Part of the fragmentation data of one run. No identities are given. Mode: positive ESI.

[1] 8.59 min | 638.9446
[
(635.5164 1.000)
(625.5393 0.974)
(133.0839 0.851)
(635.3465 0.807)
(625.7415 0.783)
(144.0757 0.741)
(177.1093 0.697)
(166.0882 0.677)
(627.8394 0.635)
(635.6770 0.595)
(628.0083 0.575)
(625.3365 0.534)
(89.0583 0.511)
(188.0997 0.451)
]

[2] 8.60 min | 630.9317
[
(628.0090 1.000)
(627.8431 0.875)
(628.1759 0.654)
(144.0750 0.439)
(133.0839 0.417)
(166.0886 0.391)
(628.3441 0.376)
(177.1089 0.363)
(616.9348 0.340)
(620.6731 0.336)
(620.5029 0.293)
(188.1012 0.291)
(627.6745 0.287)
(616.7364 0.254)
]

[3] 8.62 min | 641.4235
[
(641.4233 1.000)
(144.0759 0.054)
(166.0890 0.051)
(625.7411 0.048)
(625.5358 0.044)
(625.3389 0.041)
(133.0837 0.039)
(177.1095 0.038)
(628.1784 0.037)
(628.0104 0.037)
(627.8398 0.036)
(188.1012 0.033)
(625.9429 0.031)
(89.0588 0.027)
]

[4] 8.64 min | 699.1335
[
(695.9802 1.000)
(696.1824 0.934)
(696.3846 0.581)
(695.7802 0.460)
(696.5834 0.342)
(699.1310 0.308)
(687.1740 0.209)
(686.9761 0.203)
(687.3769 0.200)
(696.7807 0.183)
(166.0876 0.140)
(669.5657 0.129)
(133.0835 0.121)
(687.5798 0.117)
]

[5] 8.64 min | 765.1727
[
(765.1688 1.000)
(763.0818 0.225)
(763.4189 0.214)
(762.7526 0.190)
(133.0840 0.190)
(749.0120 0.178)
(177.1110 0.177)
(166.0881 0.131)
(188.1000 0.128)
(144.0751 0.122)
(749.2142 0.112)
(763.4756 0.104)
(748.6091 0.096)
(89.0588 0.094)
]

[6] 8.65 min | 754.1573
[
(754.1636 1.000)
(740.0087 0.200)
(144.0742 0.186)
(740.2060 0.177)
(166.0882 0.175)
(133.0844 0.174)
(740.4042 0.145)
(89.0596 0.138)
(750.5292 0.136)
(188.1032 0.116)
(177.1089 0.115)
(751.5129 0.100)
(739.8057 0.095)
(254.1391 0.083)
]

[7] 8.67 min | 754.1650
[
(754.1613 1.000)
(740.0077 0.241)
(166.0880 0.224)
(177.1098 0.220)
(740.2065 0.199)
(133.0839 0.188)
(144.0749 0.177)
(750.5242 0.175)
(751.5179 0.125)
(739.7988 0.120)
(188.1019 0.107)
(210.1130 0.089)
(740.4090 0.082)
(752.4178 0.082)
]

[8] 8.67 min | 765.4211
[
(765.4221 1.000)
(763.0861 0.254)
(763.4251 0.199)
(762.7473 0.184)
(748.8102 0.175)
(133.0840 0.166)
(144.0742 0.159)
(749.0070 0.146)
(749.4120 0.127)
(177.1083 0.121)
(188.0993 0.120)
(166.0867 0.107)
(763.4918 0.106)
(763.7551 0.102)
]

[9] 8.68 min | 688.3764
[
(686.7091 1.000)
(686.5402 0.749)
(166.0878 0.744)
(688.3737 0.685)
(144.0748 0.642)
(133.0846 0.619)
(678.5679 0.591)
(678.1722 0.481)
(188.1009 0.476)
(177.1091 0.454)
(686.3752 0.426)
(678.3719 0.425)
(678.7711 0.373)
(210.1155 0.365)
]

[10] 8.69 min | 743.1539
[
(740.0056 1.000)
(740.2050 0.942)
(740.4072 0.683)
(743.1558 0.552)
(739.8056 0.508)
(740.6037 0.373)
(740.8083 0.204)
(731.1942 0.190)
(731.4014 0.152)
(144.0743 0.145)
(133.0840 0.140)
(713.5895 0.136)
(166.0878 0.122)
(713.7916 0.094)
]

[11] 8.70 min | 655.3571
[
(652.1536 1.000)
(651.9536 0.873)
(652.3536 0.789)
(653.4199 0.382)
(652.5541 0.358)
(643.1497 0.284)
(643.3474 0.266)
(651.7511 0.261)
(642.6818 0.248)
(642.9487 0.244)
(642.5142 0.223)
(655.3550 0.210)
(643.5507 0.199)
(144.0750 0.189)
]

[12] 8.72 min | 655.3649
[
(651.9523 1.000)
(652.1531 0.917)
(652.3549 0.761)
(651.7520 0.373)
(643.1489 0.329)
(652.5526 0.285)
(642.5138 0.207)
(642.6763 0.205)
(643.5475 0.201)
(642.9456 0.200)
(643.3455 0.194)
(655.3583 0.189)
(653.4213 0.186)
(652.7560 0.185)
]

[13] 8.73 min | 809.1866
[
(809.1907 1.000)
(806.7747 0.150)
(807.1047 0.148)
(807.4450 0.123)
(133.0836 0.102)
(166.0887 0.084)
(177.1084 0.082)
(806.5163 0.070)
(807.5444 0.064)
(776.1711 0.047)
(793.0435 0.045)
(188.0981 0.044)
(805.5023 0.042)
(793.2368 0.042)
]

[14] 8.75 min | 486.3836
[
(486.3831 1.000)
(469.3625 0.202)
(468.3695 0.077)
(484.2523 0.047)
(483.3333 0.046)
(470.3503 0.038)
(483.9119 0.037)
(135.1147 0.036)
(151.1102 0.025)
]

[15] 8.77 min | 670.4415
[
(670.4418 1.000)
(657.3585 0.052)
(660.7616 0.048)
(657.1895 0.047)
(133.0842 0.043)
(660.9589 0.040)
(144.0746 0.037)
(177.1098 0.036)
(657.5272 0.036)
(188.1015 0.035)
(660.5560 0.034)
(166.0873 0.033)
(661.1633 0.031)
(643.3503 0.028)
]

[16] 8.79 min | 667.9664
[
(651.9558 1.000)
(652.1581 0.896)
(666.1132 0.797)
(665.8636 0.684)
(664.6964 0.664)
(666.3629 0.657)
(664.8619 0.651)
(664.5299 0.639)
(651.7543 0.466)
(652.3566 0.417)
(665.0261 0.390)
(657.5232 0.364)
(144.0761 0.360)
(657.3582 0.356)
]

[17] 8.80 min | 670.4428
[
(670.4435 1.000)
(660.9614 0.040)
(657.3585 0.035)
(166.0887 0.035)
(660.7617 0.033)
(133.0845 0.031)
(144.0762 0.030)
(657.1908 0.029)
(660.5597 0.028)
(188.1014 0.024)
(661.1666 0.023)
(657.5208 0.022)
(177.1092 0.021)
(89.0583 0.021)
]

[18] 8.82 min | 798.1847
[
(798.1879 1.000)
(795.5152 0.082)
(133.0862 0.076)
(144.0755 0.072)
(166.0881 0.067)
(188.1016 0.058)
(89.0574 0.057)
(765.4279 0.056)
(796.0291 0.053)
(784.2402 0.052)
(177.1088 0.047)
(796.4334 0.047)
(784.0363 0.045)
(232.1255 0.045)
]

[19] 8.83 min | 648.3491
[
(634.3438 1.000)
(634.5444 0.837)
(337.0972 0.750)
(635.1770 0.729)
(166.0885 0.706)
(635.3440 0.697)
(133.0841 0.669)
(645.3464 0.652)
(634.1425 0.649)
(635.5109 0.635)
(144.0746 0.622)
(177.1095 0.529)
(634.7458 0.466)
(188.1008 0.446)
]

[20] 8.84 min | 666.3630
[
(664.5275 1.000)
(664.6951 0.980)
(652.1559 0.786)
(651.9552 0.745)
(651.7524 0.686)
(664.3626 0.649)
(666.3607 0.544)
(144.0745 0.487)
(166.0878 0.442)
(177.1088 0.376)
(133.0845 0.366)
(657.3547 0.362)
(657.1912 0.323)
(652.3556 0.317)
]

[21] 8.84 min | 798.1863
[
(798.1871 1.000)
(144.0748 0.088)
(459.3141 0.070)
(177.1077 0.066)
(133.0842 0.065)
(784.0405 0.064)
(795.5208 0.060)
(796.5330 0.054)
(796.4376 0.054)
(188.0987 0.054)
(784.2369 0.053)
(210.1128 0.044)
(166.0872 0.043)
(232.1242 0.036)
]

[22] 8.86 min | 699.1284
[
(695.9760 1.000)
(696.1755 0.911)
(696.3773 0.642)
(695.7755 0.407)
(696.5781 0.365)
(687.1718 0.275)
(699.1299 0.246)
(687.3715 0.228)
(696.7763 0.164)
(686.9675 0.146)
(687.5714 0.142)
(669.5604 0.121)
(669.7640 0.116)
(133.0832 0.090)
]

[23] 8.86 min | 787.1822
[
(787.1788 1.000)
(784.2302 0.558)
(784.0301 0.553)
(784.4291 0.379)
(784.6281 0.274)
(783.8284 0.219)
(784.8293 0.140)
(133.0835 0.101)
(166.0872 0.080)
(775.4192 0.065)
(785.0289 0.060)
(144.0749 0.057)
(177.1095 0.051)
(188.1004 0.048)
]

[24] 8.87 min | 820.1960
[
(820.1982 1.000)
(177.1109 0.053)
(210.1121 0.048)
(188.0983 0.043)
(166.0889 0.041)
(818.5339 0.037)
(133.0829 0.036)
(144.0747 0.036)
(817.5450 0.034)
(787.4289 0.027)
(818.0095 0.024)
(808.9580 0.021)
(787.1696 0.021)
(818.4523 0.020)
]

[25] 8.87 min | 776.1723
[
(776.1710 1.000)
(459.3110 0.426)
(337.0978 0.147)
(133.0834 0.138)
(460.3137 0.136)
(144.0739 0.094)
(177.1103 0.085)
(166.0868 0.068)
(188.0996 0.066)
(766.6185 0.058)
(773.4879 0.057)
(232.1254 0.051)
(743.1516 0.051)
(89.0589 0.043)
]

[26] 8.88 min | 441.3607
[
(441.3618 1.000)
(438.3318 0.135)
(149.0944 0.094)
(287.2266 0.081)
(439.3412 0.071)
(233.1853 0.068)
(135.0782 0.065)
(189.1597 0.057)
(235.1640 0.055)
(95.0835 0.041)
(245.1830 0.041)
(288.2268 0.040)
(424.3574 0.039)
(109.0995 0.038)
]

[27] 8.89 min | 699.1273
[
(695.9745 1.000)
(696.1758 0.913)
(696.3763 0.595)
(695.7742 0.422)
(696.5808 0.339)
(699.1257 0.297)
(687.1689 0.250)
(687.3682 0.228)
(696.7745 0.191)
(686.9690 0.165)
(687.5716 0.119)
(669.5634 0.114)
(669.7629 0.107)
(687.7677 0.094)
]

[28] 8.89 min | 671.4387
[
(669.5586 1.000)
(669.7594 0.990)
(669.3587 0.596)
(669.4294 0.319)
(660.7538 0.211)
(671.4402 0.182)
(660.9581 0.154)
(660.5554 0.143)
(657.3544 0.105)
(657.1845 0.101)
(133.0830 0.095)
(643.1437 0.095)
(661.1572 0.092)
(144.0737 0.091)
]

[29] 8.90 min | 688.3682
[
(688.3715 1.000)
(686.7054 0.975)
(686.5322 0.883)
(678.3653 0.876)
(678.5687 0.726)
(685.4981 0.560)
(678.7682 0.556)
(144.0737 0.543)
(133.0829 0.533)
(678.1643 0.531)
(177.1088 0.461)
(686.3738 0.455)
(188.0998 0.418)
(166.0872 0.416)
]

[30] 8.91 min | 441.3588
[
(441.3610 1.000)
(438.3304 0.165)
(439.3356 0.113)
(287.2281 0.106)
(149.0948 0.086)
(235.1659 0.048)
(137.1296 0.048)
(135.1146 0.044)
(133.0974 0.041)
(269.2177 0.040)
(173.1275 0.035)
(135.0780 0.035)
(175.1417 0.033)
(325.1992 0.033)
]

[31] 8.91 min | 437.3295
[
(437.3279 1.000)
(184.8844 0.072)
(287.2281 0.047)
(435.2495 0.039)
(419.3079 0.033)
(135.1129 0.030)
]

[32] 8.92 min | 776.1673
[
(776.1710 1.000)
(459.3111 0.437)
(460.3130 0.161)
(337.0963 0.160)
(177.1083 0.080)
(166.0871 0.080)
(749.0002 0.074)
(133.0831 0.063)
(144.0739 0.057)
(773.4954 0.054)
(188.0991 0.053)
(774.4935 0.048)
(766.8130 0.042)
(89.0575 0.037)
]

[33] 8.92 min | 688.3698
[
(688.3690 1.000)
(686.7038 0.849)
(686.5334 0.739)
(678.3625 0.608)
(678.5638 0.607)
(686.8675 0.558)
(685.5011 0.552)
(166.0860 0.536)
(188.0986 0.457)
(144.0743 0.438)
(678.1638 0.411)
(686.3634 0.355)
(660.7576 0.347)
(177.1080 0.342)
]

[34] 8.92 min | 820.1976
[
(820.1948 1.000)
(133.0825 0.079)
(89.0581 0.059)
(144.0731 0.053)
(817.5248 0.044)
(188.0993 0.041)
(177.1085 0.038)
(818.5348 0.038)
(210.1136 0.036)
(816.4954 0.034)
(808.9346 0.033)
(818.2085 0.025)
(221.1339 0.024)
(232.1237 0.024)
]

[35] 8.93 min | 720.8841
[
(720.8865 1.000)
(704.7783 0.970)
(704.9823 0.803)
(705.1793 0.592)
(719.0529 0.426)
(718.7185 0.412)
(704.5780 0.379)
(705.3792 0.346)
(166.0870 0.335)
(695.9735 0.283)
(696.1709 0.238)
(177.1082 0.234)
(188.0997 0.231)
(133.0828 0.211)
]

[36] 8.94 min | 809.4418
[
(809.4390 1.000)
(807.4362 0.146)
(807.1064 0.146)
(806.7703 0.139)
(133.0826 0.082)
(166.0856 0.073)
(365.1273 0.062)
(792.8234 0.057)
(144.0742 0.056)
(793.0333 0.054)
(807.7729 0.048)
(232.1256 0.040)
(807.5071 0.038)
(776.1647 0.036)
]

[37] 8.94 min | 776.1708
[
(776.1704 1.000)
(133.0831 0.120)
(144.0736 0.089)
(166.0871 0.085)
(337.0950 0.083)
(459.3081 0.062)
(210.1116 0.060)
(177.1079 0.057)
(773.4946 0.052)
(766.6126 0.047)
(89.0583 0.047)
(232.1229 0.044)
(774.4753 0.043)
(766.8015 0.041)
]

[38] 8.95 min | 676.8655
[
(660.9539 1.000)
(660.7549 0.988)
(661.1540 0.808)
(660.5555 0.752)
(676.8629 0.729)
(674.6939 0.571)
(144.0742 0.420)
(675.0269 0.372)
(365.1272 0.344)
(661.3523 0.336)
(166.0872 0.324)
(675.3607 0.321)
(536.5246 0.318)
(664.5265 0.316)
]

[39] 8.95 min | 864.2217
[
(864.2215 1.000)
(861.5474 0.070)
(133.0831 0.060)
(166.0874 0.042)
(188.0995 0.040)
(232.1241 0.035)
(862.5949 0.035)
(144.0733 0.033)
(862.5479 0.032)
(177.1086 0.032)
(831.4583 0.031)
(830.9507 0.031)
(860.5665 0.029)
(89.0574 0.028)
]

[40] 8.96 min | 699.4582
[
(699.4590 1.000)
(696.1751 0.356)
(695.9745 0.303)
(696.3763 0.254)
(696.5759 0.132)
(687.3732 0.124)
(687.1707 0.122)
(695.7736 0.109)
(686.9688 0.070)
(696.7797 0.068)
(687.5715 0.063)
(669.5606 0.045)
(686.7028 0.042)
(669.7609 0.038)
]

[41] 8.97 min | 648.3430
[
(634.5376 1.000)
(337.0956 0.958)
(634.3398 0.854)
(635.3406 0.844)
(634.1386 0.796)
(635.1703 0.696)
(645.3443 0.664)
(645.6794 0.653)
(635.5074 0.588)
(634.7381 0.578)
(144.0749 0.542)
(648.3489 0.515)
(133.0824 0.489)
(166.0869 0.482)
]

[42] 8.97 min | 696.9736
[
(687.1697 1.000)
(693.8723 0.878)
(687.3702 0.877)
(694.0412 0.858)
(166.0876 0.681)
(694.2128 0.675)
(686.9687 0.613)
(687.5701 0.609)
(133.0836 0.546)
(188.0994 0.504)
(177.1087 0.500)
(686.8707 0.460)
(694.3789 0.458)
(669.5631 0.457)
]

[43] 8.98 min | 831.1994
[
(831.2014 1.000)
(828.2529 0.219)
(828.0494 0.195)
(828.4509 0.162)
(828.6491 0.104)
(827.8466 0.099)
(89.0565 0.052)
(166.0866 0.051)
(133.0816 0.051)
(798.4344 0.046)
(210.1113 0.042)
(188.0994 0.040)
(232.1232 0.039)
(144.0713 0.036)
]

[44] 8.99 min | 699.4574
[
(699.4585 1.000)
(696.1772 0.212)
(695.9764 0.187)
(696.3764 0.172)
(696.5790 0.095)
(695.7731 0.074)
(687.1690 0.071)
(687.3715 0.065)
(686.9708 0.042)
(687.5685 0.041)
(696.7784 0.040)
(669.7628 0.031)
(669.5602 0.026)
(696.9785 0.021)
]

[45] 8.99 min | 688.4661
[
(678.3679 1.000)
(686.5366 0.983)
(678.1680 0.891)
(686.7050 0.876)
(678.5620 0.870)
(686.8724 0.809)
(166.0877 0.616)
(686.3707 0.593)
(144.0735 0.557)
(678.7634 0.517)
(660.9543 0.509)
(177.1084 0.482)
(685.4983 0.447)
(660.7533 0.425)
]

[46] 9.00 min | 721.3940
[
(721.3912 1.000)
(704.7795 0.796)
(704.9780 0.631)
(705.1820 0.527)
(704.5824 0.466)
(719.0563 0.447)
(718.7179 0.357)
(705.3818 0.347)
(696.1766 0.298)
(696.3813 0.277)
(695.9755 0.257)
(144.0742 0.252)
(695.7744 0.238)
(133.0832 0.234)
]

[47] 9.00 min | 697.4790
[
(695.9749 1.000)
(695.7754 0.533)
(687.1716 0.179)
(687.3726 0.176)
(686.9685 0.120)
(669.5615 0.098)
(687.5741 0.089)
(694.0428 0.089)
(693.8754 0.083)
(694.2103 0.082)
(669.7599 0.077)
(133.0830 0.075)
(144.0742 0.073)
(188.0997 0.066)
]

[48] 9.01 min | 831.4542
[
(831.4520 1.000)
(828.2577 0.212)
(828.0482 0.170)
(828.4493 0.144)
(827.8509 0.118)
(828.6489 0.115)
(829.5651 0.056)
(798.1946 0.053)
(828.8641 0.052)
(133.0838 0.051)
(188.1001 0.043)
(828.5940 0.041)
(820.1955 0.038)
(829.0462 0.034)
]

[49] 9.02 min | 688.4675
[
(686.5332 1.000)
(678.3649 0.835)
(678.5684 0.800)
(686.7056 0.743)
(678.1649 0.589)
(144.0748 0.578)
(686.8718 0.571)
(133.0840 0.549)
(685.5062 0.464)
(177.1090 0.454)
(686.3732 0.436)
(166.0873 0.424)
(678.7691 0.421)
(89.0583 0.407)
]

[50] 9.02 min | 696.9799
[
(687.1698 1.000)
(687.3704 0.937)
(693.8753 0.851)
(144.0742 0.756)
(694.0399 0.729)
(694.2084 0.713)
(669.7626 0.630)
(686.9709 0.614)
(133.0836 0.612)
(166.0865 0.571)
(687.5755 0.537)
(694.3761 0.515)
(177.1082 0.511)
(677.1129 0.498)
]

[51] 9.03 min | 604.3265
[
(590.3168 1.000)
(601.6548 0.972)
(601.3215 0.971)
(604.3221 0.857)
(144.0745 0.762)
(591.1525 0.705)
(166.0878 0.693)
(133.0836 0.676)
(177.1094 0.624)
(591.4871 0.592)
(601.9897 0.572)
(590.5202 0.525)
(590.1187 0.489)
(591.3144 0.489)
]

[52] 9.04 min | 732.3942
[
(732.3959 1.000)
(699.4570 0.481)
(699.9611 0.295)
(722.3899 0.255)
(133.0828 0.211)
(722.5914 0.211)
(166.0875 0.205)
(704.7831 0.201)
(722.7913 0.172)
(188.0996 0.165)
(177.1089 0.163)
(704.9835 0.157)
(704.5806 0.157)
(144.0743 0.154)
]

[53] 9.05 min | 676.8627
[
(660.7557 1.000)
(660.9539 0.954)
(661.1564 0.628)
(676.8644 0.618)
(660.5555 0.601)
(674.6934 0.483)
(365.1250 0.482)
(675.0282 0.447)
(664.6872 0.425)
(661.3542 0.398)
(166.0868 0.318)
(133.0821 0.266)
(664.3537 0.248)
(652.3512 0.240)
]

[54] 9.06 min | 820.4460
[
(820.4482 1.000)
(133.0836 0.086)
(818.5364 0.066)
(817.5665 0.057)
(166.0887 0.054)
(144.0737 0.051)
(89.0572 0.046)
(818.8784 0.044)
(787.6855 0.042)
(787.4302 0.041)
(817.5190 0.041)
(232.1252 0.040)
(787.1721 0.039)
(793.0407 0.034)
]

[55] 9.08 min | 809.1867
[
(809.1893 1.000)
(807.1049 0.163)
(806.7645 0.149)
(807.4350 0.125)
(166.0852 0.066)
(144.0732 0.064)
(133.0833 0.063)
(89.0587 0.055)
(776.4285 0.046)
(793.0311 0.040)
(177.1074 0.039)
(792.8265 0.038)
(776.1704 0.036)
(792.6285 0.035)
]

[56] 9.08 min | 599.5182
[
(599.5192 1.000)
(188.0985 0.592)
(166.0871 0.539)
(144.0743 0.525)
(133.0825 0.510)
(591.1450 0.423)
(177.1084 0.394)
(597.4185 0.314)
(210.1108 0.304)
(232.1253 0.300)
(591.3201 0.282)
(254.1377 0.273)
(89.0574 0.258)
(221.1336 0.246)
]

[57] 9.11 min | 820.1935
[
(820.1945 1.000)
(787.1707 0.048)
(817.5374 0.047)
(818.5469 0.046)
(89.0579 0.045)
(177.1097 0.040)
(818.4606 0.032)
(166.0883 0.031)
(133.0835 0.031)
(787.4216 0.030)
(144.0732 0.028)
(786.9222 0.027)
(809.1938 0.026)
(695.9737 0.026)
]

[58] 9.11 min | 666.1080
[
(664.5250 1.000)
(651.9491 0.871)
(666.1055 0.860)
(652.1492 0.794)
(651.7463 0.650)
(664.3543 0.586)
(652.3481 0.472)
(663.4172 0.450)
(662.9207 0.389)
(166.0860 0.349)
(144.0740 0.345)
(657.3513 0.342)
(188.0979 0.313)
(657.1851 0.292)
]

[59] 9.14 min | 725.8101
[
(722.5900 1.000)
(722.3910 0.844)
(722.7905 0.673)
(725.8102 0.569)
(722.1893 0.433)
(722.9907 0.396)
(713.5844 0.258)
(713.3856 0.193)
(713.7860 0.193)
(723.1921 0.189)
(723.3844 0.157)
(696.1755 0.156)
(713.9853 0.126)
(696.3777 0.107)
]

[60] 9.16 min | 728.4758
[
(728.4764 1.000)
(725.8115 0.272)
(725.4740 0.238)
(726.1452 0.204)
(726.4811 0.109)
(713.7856 0.099)
(713.5845 0.090)
(713.9815 0.064)
(713.3845 0.064)
(709.8822 0.040)
(726.8118 0.035)
(724.9446 0.033)
(710.1266 0.033)
(704.7770 0.032)
]

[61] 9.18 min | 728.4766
[
(728.4765 1.000)
(725.8093 0.180)
(725.4752 0.153)
(726.1462 0.126)
(726.4794 0.065)
(713.7846 0.061)
(713.5854 0.054)
(713.9851 0.038)
(713.3835 0.036)
(710.1319 0.027)
(726.8144 0.027)
(710.3848 0.026)
(704.7785 0.023)
(714.1846 0.021)
]

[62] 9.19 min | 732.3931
[
(728.9774 1.000)
(729.4792 0.569)
(728.4763 0.263)
(729.9818 0.215)
(732.3935 0.088)
(730.4819 0.066)
]

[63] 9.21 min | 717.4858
[
(713.9828 1.000)
(713.7844 0.875)
(714.1829 0.754)
(714.3834 0.542)
(704.9769 0.493)
(704.7812 0.483)
(705.1777 0.403)
(704.5784 0.358)
(687.3699 0.313)
(699.1226 0.258)
(687.1680 0.224)
(705.3780 0.199)
(713.5838 0.194)
(687.5684 0.187)
]

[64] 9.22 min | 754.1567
[
(754.1552 1.000)
(740.1966 0.162)
(740.0027 0.143)
(365.1281 0.115)
(739.7961 0.098)
(731.1923 0.066)
(177.1089 0.065)
(740.3972 0.065)
(740.7997 0.058)
(166.0867 0.054)
(751.9988 0.053)
(752.4034 0.052)
(751.4996 0.051)
(752.2032 0.049)
]

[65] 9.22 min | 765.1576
[
(765.1602 1.000)
(728.4741 0.673)
(728.9765 0.514)
(729.4781 0.271)
(762.7430 0.265)
(763.4111 0.225)
(763.0758 0.203)
(749.0053 0.142)
(748.8037 0.124)
(749.2044 0.120)
(188.0980 0.082)
(748.6021 0.071)
(729.9897 0.064)
(749.3941 0.064)
]

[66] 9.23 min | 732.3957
[
(728.9769 1.000)
(729.4780 0.591)
(728.4752 0.262)
(729.9800 0.206)
(732.3922 0.084)
(730.4830 0.072)
]

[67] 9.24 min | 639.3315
[
(625.5325 1.000)
(625.7311 0.935)
(627.9997 0.666)
(625.3323 0.648)
(627.8339 0.585)
(625.9333 0.568)
(636.3955 0.442)
(628.1677 0.434)
(144.0732 0.434)
(627.6635 0.394)
(613.3260 0.384)
(166.0855 0.353)
(628.3351 0.348)
(133.0824 0.336)
]

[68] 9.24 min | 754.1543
[
(754.1555 1.000)
(740.1976 0.165)
(739.9997 0.164)
(365.1274 0.142)
(740.3984 0.128)
(751.4857 0.075)
(144.0736 0.074)
(739.8001 0.072)
(731.1873 0.072)
(133.0819 0.054)
(731.3918 0.054)
(752.3986 0.054)
(752.5883 0.053)
(752.4861 0.046)
]

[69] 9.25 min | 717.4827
[
(713.9818 1.000)
(713.7858 0.888)
(714.1874 0.776)
(714.3819 0.702)
(704.7766 0.600)
(704.9796 0.470)
(687.1680 0.354)
(705.1796 0.339)
(704.5778 0.304)
(705.3795 0.275)
(713.5837 0.253)
(687.3702 0.236)
(698.8769 0.215)
(699.1277 0.183)
]

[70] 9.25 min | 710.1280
[
(710.1316 1.000)
(695.9716 0.655)
(696.1740 0.469)
(695.7736 0.331)
(696.3724 0.295)
(708.5503 0.280)
(708.3780 0.252)
(706.9479 0.219)
(707.4513 0.202)
(696.5748 0.183)
(706.4521 0.176)
(707.3739 0.175)
(144.0738 0.154)
(687.1667 0.132)
]

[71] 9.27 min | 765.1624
[
(765.1612 1.000)
(728.4728 0.415)
(728.9772 0.356)
(763.0753 0.270)
(762.7405 0.246)
(763.4131 0.160)
(729.4756 0.155)
(748.8041 0.154)
(748.9986 0.123)
(749.2028 0.107)
(722.3899 0.081)
(729.9735 0.071)
(749.4055 0.066)
(144.0730 0.064)
]

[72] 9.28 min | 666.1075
[
(666.1032 1.000)
(664.5199 0.909)
(651.9451 0.833)
(652.1451 0.685)
(651.7471 0.639)
(664.3537 0.590)
(657.3472 0.427)
(652.3464 0.363)
(188.0983 0.323)
(166.0857 0.311)
(642.6777 0.281)
(144.0740 0.280)
(657.5170 0.272)
(663.4395 0.261)
]

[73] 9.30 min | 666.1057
[
(664.5226 1.000)
(666.1040 0.941)
(651.9459 0.746)
(652.1448 0.599)
(652.3477 0.532)
(651.7488 0.497)
(664.3560 0.450)
(657.3505 0.413)
(657.1861 0.302)
(657.5176 0.292)
(663.4382 0.290)
(144.0741 0.269)
(166.0845 0.260)
(652.5479 0.253)
]

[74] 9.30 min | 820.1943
[
(820.1917 1.000)
(787.1640 0.038)
(817.5120 0.032)
(818.5338 0.030)
(816.5384 0.029)
(133.0812 0.028)
(89.0581 0.028)
(787.4276 0.027)
(177.1097 0.024)
(792.8309 0.023)
(188.0979 0.022)
(765.4100 0.021)
(817.0172 0.020)
(808.9319 0.020)
]

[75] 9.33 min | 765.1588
[
(765.1615 1.000)
(763.0753 0.252)
(762.7419 0.242)
(763.4130 0.205)
(749.0018 0.167)
(748.8035 0.148)
(740.0004 0.088)
(749.2078 0.084)
(748.6011 0.076)
(728.4714 0.070)
(740.3973 0.068)
(739.7939 0.066)
(763.4760 0.063)
(749.3918 0.058)
]

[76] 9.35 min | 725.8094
[
(725.8097 1.000)
(722.5895 0.652)
(722.3884 0.554)
(722.7889 0.476)
(722.1880 0.276)
(722.9902 0.231)
(713.5845 0.131)
(723.3915 0.128)
(723.1880 0.121)
(695.9729 0.103)
(713.9843 0.101)
(713.7825 0.100)
(696.1724 0.088)
(713.3843 0.086)
]

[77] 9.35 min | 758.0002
[
(757.9986 1.000)
(754.4075 0.192)
(754.6557 0.162)
(754.1541 0.098)
(754.9091 0.077)
(755.1563 0.041)
(742.9023 0.029)
(743.1461 0.029)
(748.8016 0.024)
(731.1946 0.023)
(731.5967 0.022)
(753.9084 0.022)
(743.4045 0.022)
(731.3948 0.021)
]

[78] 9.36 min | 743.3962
[
(740.1981 1.000)
(739.9974 0.875)
(740.3994 0.789)
(743.4012 0.627)
(740.6013 0.481)
(739.7979 0.462)
(731.1929 0.236)
(731.3978 0.208)
(740.8031 0.205)
(713.7844 0.141)
(731.5944 0.138)
(713.9835 0.118)
(713.5869 0.114)
(725.8124 0.113)
]

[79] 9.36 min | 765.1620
[
(765.1636 1.000)
(762.7449 0.273)
(763.0758 0.253)
(763.4117 0.216)
(749.0032 0.154)
(748.8035 0.144)
(749.2031 0.110)
(748.5934 0.070)
(749.4042 0.069)
(722.5879 0.065)
(740.3925 0.061)
(740.0005 0.053)
(740.1964 0.052)
(732.3937 0.047)
]

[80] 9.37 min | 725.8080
[
(725.8082 1.000)
(722.5884 0.555)
(722.3881 0.474)
(722.7875 0.417)
(722.9910 0.248)
(722.1879 0.240)
(713.5829 0.161)
(713.7830 0.152)
(723.3796 0.108)
(723.1944 0.106)
(696.1736 0.099)
(695.9719 0.096)
(713.9836 0.077)
(710.1330 0.074)
]

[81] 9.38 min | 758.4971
[
(758.4985 1.000)
(754.9078 0.065)
(754.6561 0.049)
(756.4937 0.033)
(743.1494 0.032)
(748.8066 0.031)
(756.9843 0.027)
(742.8987 0.027)
(755.1614 0.024)
(731.1955 0.023)
(731.3875 0.023)
(743.3955 0.023)
(748.6044 0.022)
(389.2404 0.021)
]

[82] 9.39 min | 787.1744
[
(787.1754 1.000)
(784.0244 0.590)
(784.2246 0.524)
(784.4251 0.396)
(757.4992 0.376)
(757.9988 0.335)
(784.6265 0.290)
(783.8228 0.272)
(784.8206 0.138)
(785.0238 0.098)
(758.5046 0.096)
(775.4202 0.082)
(784.5475 0.056)
(754.1574 0.054)
]

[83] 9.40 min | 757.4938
[
(757.4937 1.000)
(754.1545 0.080)
(754.4059 0.067)
(754.6560 0.045)
(753.9051 0.040)
(754.9058 0.020)
(755.1606 0.011)
(731.3929 0.010)
(447.2781 0.010)
(740.1995 0.007)
(175.1278 0.007)
(743.1478 0.007)
(389.2381 0.007)
(731.5931 0.007)
]

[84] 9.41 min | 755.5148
[
(753.9026 1.000)
(740.1967 0.253)
(739.9969 0.242)
(740.3906 0.178)
(447.2788 0.141)
(739.7964 0.137)
(389.2378 0.120)
(621.3974 0.116)
(731.1878 0.112)
(740.5930 0.110)
(117.0877 0.109)
(752.4642 0.107)
(713.5826 0.106)
(563.3585 0.103)
]

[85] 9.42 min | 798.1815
[
(798.1794 1.000)
(795.5107 0.130)
(794.4971 0.066)
(796.4974 0.055)
(784.0181 0.045)
(765.4146 0.044)
(783.8276 0.038)
(795.0015 0.037)
(144.0734 0.036)
(795.8145 0.034)
(796.4385 0.033)
(796.0184 0.032)
(786.9163 0.032)
(796.2260 0.032)
]

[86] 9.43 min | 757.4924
[
(757.4930 1.000)
(754.1534 0.052)
(754.4055 0.052)
(753.9035 0.031)
(754.6541 0.025)
(754.9049 0.019)
(447.2780 0.007)
(563.3542 0.007)
(505.3179 0.007)
(621.3964 0.007)
(740.3939 0.007)
(731.1890 0.006)
(755.1539 0.006)
(389.2399 0.006)
]

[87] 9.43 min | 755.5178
[
(753.9033 1.000)
(740.1944 0.279)
(739.9931 0.246)
(447.2752 0.155)
(713.5833 0.132)
(739.7927 0.129)
(740.3934 0.123)
(505.3151 0.122)
(731.5914 0.117)
(731.1901 0.116)
(563.3574 0.114)
(713.7811 0.111)
(743.1466 0.109)
(175.1276 0.107)
]

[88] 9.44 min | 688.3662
[
(688.3644 1.000)
(686.7009 0.996)
(686.5323 0.848)
(678.3608 0.684)
(678.5629 0.599)
(678.1603 0.530)
(678.7601 0.439)
(686.3655 0.381)
(660.9523 0.359)
(679.1912 0.327)
(664.6839 0.312)
(679.3664 0.298)
(144.0734 0.289)
(133.0823 0.278)
]

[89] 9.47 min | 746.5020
[
(743.1468 1.000)
(743.3975 1.000)
(743.6489 0.637)
(742.8971 0.629)
(725.8046 0.358)
(725.4706 0.346)
(731.3908 0.333)
(731.1885 0.301)
(743.9017 0.288)
(731.5912 0.234)
(726.1422 0.224)
(742.9690 0.190)
(730.9889 0.186)
(732.1418 0.146)
]

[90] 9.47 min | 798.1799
[
(798.1774 1.000)
(795.5118 0.156)
(794.5028 0.089)
(784.0281 0.067)
(795.0148 0.065)
(784.2231 0.062)
(796.5222 0.055)
(133.0817 0.043)
(796.0175 0.039)
(758.0069 0.038)
(796.6141 0.037)
(796.4370 0.032)
(757.8105 0.030)
(144.0718 0.030)
]

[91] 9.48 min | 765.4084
[
(765.4068 1.000)
(763.0704 0.398)
(763.4040 0.281)
(762.7372 0.260)
(763.7431 0.228)
(749.2013 0.225)
(748.9980 0.201)
(748.8002 0.184)
(740.1976 0.147)
(749.3966 0.124)
(722.5858 0.087)
(748.5982 0.084)
(722.3812 0.083)
(739.9919 0.080)
]

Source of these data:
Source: Homo sapiens
Instrument: impact
Extract: methanol-water (1:1)
Method: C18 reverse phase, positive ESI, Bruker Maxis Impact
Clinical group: type 1 diabetes
Material: feces
Data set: SEED Grants - - Fecal
